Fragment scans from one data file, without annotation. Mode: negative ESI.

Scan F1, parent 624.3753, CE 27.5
VERY STRONG: [61.988]

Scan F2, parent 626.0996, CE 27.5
VERY STRONG: [315.051 / 519.114]
STRONG: [271.024 / 299.019 / 300.026 / 314.043]
MEDIUM: [61.988 / 145.030 / 243.030 / 255.029]
WEAK: [59.014 / 71.014 / 83.014 / 101.024 / 117.035 / 119.050 / 131.050 / 133.066 / 146.033 / 149.061 / 151.004 / 161.061 / 162.064 / 163.040 / 164.043 / 187.039 / 199.039 / 225.113 / 227.034 / 272.030 / 285.039 / 301.031 / 316.054 / 520.120 / 521.332 / 607.233]

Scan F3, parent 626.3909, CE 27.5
VERY STRONG: [61.988]

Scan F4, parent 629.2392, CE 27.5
VERY STRONG: [165.056]
STRONG: [150.032]
MEDIUM: [315.124]
WEAK: [109.030 / 122.037 / 123.045 / 131.050 / 134.037 / 135.045 / 137.061 / 149.025 / 149.061 / 163.040 / 164.048 / 166.059 / 297.113 / 313.109 / 629.239]

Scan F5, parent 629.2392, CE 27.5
VERY STRONG: [165.056]
STRONG: [150.032]
MEDIUM: [315.124]
WEAK: [57.035 / 59.014 / 61.988 / 82.954 / 96.960 / 99.045 / 109.030 / 123.045 / 131.050 / 134.038 / 135.045 / 137.061 / 149.025 / 149.061 / 151.040 / 163.040 / 164.048 / 166.059 / 283.097 / 297.113 / 313.108 / 629.240]

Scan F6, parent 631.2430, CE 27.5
VERY STRONG: [116.929]
MEDIUM: [99.926]
WEAK: [73.029 / 117.019 / 117.929]

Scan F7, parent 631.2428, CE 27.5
VERY STRONG: [116.929]
MEDIUM: [99.926]
WEAK: [73.029 / 116.972 / 117.019 / 117.929]

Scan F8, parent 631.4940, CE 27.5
VERY STRONG: [277.217]
WEAK: [278.220]

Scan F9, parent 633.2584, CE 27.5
VERY STRONG: [116.929]
MEDIUM: [99.926]
WEAK: [117.020 / 117.929]

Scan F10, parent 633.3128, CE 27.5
VERY STRONG: [385.259]
MEDIUM: [136.077 / 418.177 / 462.167]
WEAK: [59.015 / 61.989 / 71.015 / 72.994 / 87.010 / 88.005 / 116.929 / 171.103 / 185.118 / 269.093 / 311.260 / 313.239 / 323.259 / 339.254 / 341.269 / 367.249 / 386.263 / 390.182 / 399.275 / 427.269 / 589.266]

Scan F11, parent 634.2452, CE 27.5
VERY STRONG: [116.929]
WEAK: [99.926 / 117.019 / 117.929]

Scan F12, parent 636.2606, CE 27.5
VERY STRONG: [116.929]
WEAK: [99.926 / 117.019 / 117.929]

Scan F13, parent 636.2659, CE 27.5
VERY STRONG: [206.082]
STRONG: [164.072]
MEDIUM: [147.045]
WEAK: [58.030 / 70.030 / 72.009 / 91.055 / 116.929 / 117.929 / 165.075 / 207.085]

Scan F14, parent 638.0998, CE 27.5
VERY STRONG: [284.033 / 531.114]
STRONG: [255.030 / 285.040]
MEDIUM: [61.988 / 190.051 / 227.035 / 517.183 / 532.117]
WEAK: [88.988 / 108.082 / 116.929 / 119.050 / 120.013 / 151.004 / 152.072 / 229.051 / 256.036 / 257.045 / 311.140 / 355.129 / 389.255 / 440.193]

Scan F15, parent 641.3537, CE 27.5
VERY STRONG: [211.134]
WEAK: [183.139 / 212.137 / 253.093 / 447.224]

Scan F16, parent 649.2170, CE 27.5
VERY STRONG: [116.929]
MEDIUM: [99.926]
WEAK: [59.014 / 61.988 / 73.029 / 117.019 / 117.929]

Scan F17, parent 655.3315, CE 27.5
VERY STRONG: [59.014]
STRONG: [141.017]
WEAK: [61.988 / 277.217]

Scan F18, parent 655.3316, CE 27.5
VERY STRONG: [59.014 / 141.017]
MEDIUM: [61.988]
WEAK: [96.993 / 97.029 / 142.021 / 142.051 / 275.062 / 277.217 / 535.273]

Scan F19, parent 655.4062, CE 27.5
VERY STRONG: [655.407]
STRONG: [150.069 / 179.108 / 493.353]
MEDIUM: [163.077 / 164.084 / 313.238]
WEAK: [59.014 / 61.988 / 71.014 / 85.029 / 101.024 / 113.024 / 135.082 / 149.061 / 151.072 / 171.102 / 207.102 / 211.134 / 225.113 / 314.241 / 401.231 / 475.344 / 478.327 / 492.346 / 494.356 / 507.368 / 611.380 / 637.318]

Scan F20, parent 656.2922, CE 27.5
VERY STRONG: [288.160]
MEDIUM: [119.050 / 145.030 / 163.040]
WEAK: [117.035 / 121.030 / 289.164 / 302.175 / 307.103]

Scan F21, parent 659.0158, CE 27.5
VERY STRONG: [217.003]
STRONG: [59.014 / 359.015 / 374.992]
MEDIUM: [174.992 / 201.025 / 517.004]
WEAK: [192.959 / 218.007 / 343.039 / 360.016]

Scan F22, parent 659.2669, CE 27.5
VERY STRONG: [61.988]

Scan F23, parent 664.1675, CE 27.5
VERY STRONG: [61.988]
MEDIUM: [601.171]
WEAK: [116.929 / 135.045 / 151.004]

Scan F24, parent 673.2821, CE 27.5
VERY STRONG: [61.988]

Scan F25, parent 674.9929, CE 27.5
VERY STRONG: [217.003]
STRONG: [59.014 / 374.992]
MEDIUM: [174.992 / 359.015 / 532.981]
WEAK: [61.988 / 132.982 / 201.026 / 218.007 / 375.995 / 517.004]

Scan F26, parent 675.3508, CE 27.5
VERY STRONG: [61.988 / 164.108]
MEDIUM: [112.041 / 135.069 / 226.108]
WEAK: [63.993 / 165.111 / 182.118]

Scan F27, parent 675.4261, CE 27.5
VERY STRONG: [59.014]
WEAK: [61.988]

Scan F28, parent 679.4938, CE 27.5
VERY STRONG: [277.217]
STRONG: [401.269]
WEAK: [61.988 / 69.034 / 99.045 / 275.238 / 278.221 / 301.217 / 319.227 / 402.274]

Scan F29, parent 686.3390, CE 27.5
VERY STRONG: [61.988]

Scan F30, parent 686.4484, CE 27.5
VERY STRONG: [61.988]

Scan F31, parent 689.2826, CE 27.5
VERY STRONG: [349.140]
MEDIUM: [116.929 / 243.113 / 257.093 / 259.109 / 272.117 / 275.104 / 290.127]
WEAK: [59.014 / 61.988 / 96.960 / 99.926 / 115.921 / 136.077 / 171.103 / 209.118 / 214.073 / 225.114 / 229.098 / 244.085 / 244.121 / 245.093 / 255.114 / 258.098 / 260.116 / 273.123 / 316.106 / 331.131 / 334.117 / 350.144 / 567.224 / 581.237 / 613.267 / 657.253]

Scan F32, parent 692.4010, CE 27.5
VERY STRONG: [243.160]
MEDIUM: [197.155]
WEAK: [139.113 / 244.163 / 255.030 / 283.025 / 285.040]

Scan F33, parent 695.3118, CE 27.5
VERY STRONG: [59.014]
STRONG: [695.312]
WEAK: [61.988 / 78.959]

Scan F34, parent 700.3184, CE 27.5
VERY STRONG: [61.988]

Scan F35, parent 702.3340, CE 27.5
VERY STRONG: [61.988]

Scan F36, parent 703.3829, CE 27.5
VERY STRONG: [61.988 / 171.103]
STRONG: [83.994 / 682.008 / 703.382]

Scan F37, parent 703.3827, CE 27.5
VERY STRONG: [171.102 / 277.217 / 703.381]
STRONG: [61.988 / 137.838 / 264.964 / 295.676 / 396.139 / 427.500 / 531.295 / 568.103]

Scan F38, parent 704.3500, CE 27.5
VERY STRONG: [61.988]

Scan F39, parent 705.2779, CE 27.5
VERY STRONG: [349.140]
MEDIUM: [243.114 / 257.093 / 259.109 / 272.116 / 275.104 / 290.127]
WEAK: [59.014 / 214.072 / 229.098 / 244.121 / 245.093 / 255.114 / 260.116 / 273.123 / 316.106 / 331.130 / 334.117 / 350.144 / 629.263]

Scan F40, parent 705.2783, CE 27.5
VERY STRONG: [243.114]
STRONG: [61.988 / 403.151]
MEDIUM: [99.009 / 267.114 / 327.135 / 385.140 / 705.273]
WEAK: [68.998 / 88.988 / 94.030 / 146.061 / 171.103 / 188.071 / 211.134 / 213.066 / 215.118 / 216.103 / 239.118 / 244.117 / 255.114 / 269.093 / 285.124 / 291.114 / 297.124 / 309.122 / 311.103 / 323.104 / 386.143 / 404.153 / 534.187 / 597.234 / 629.258 / 641.223 / 673.247 / 674.258]

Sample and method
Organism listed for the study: Sedum alfredii
Acquired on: Q Exactive
Title: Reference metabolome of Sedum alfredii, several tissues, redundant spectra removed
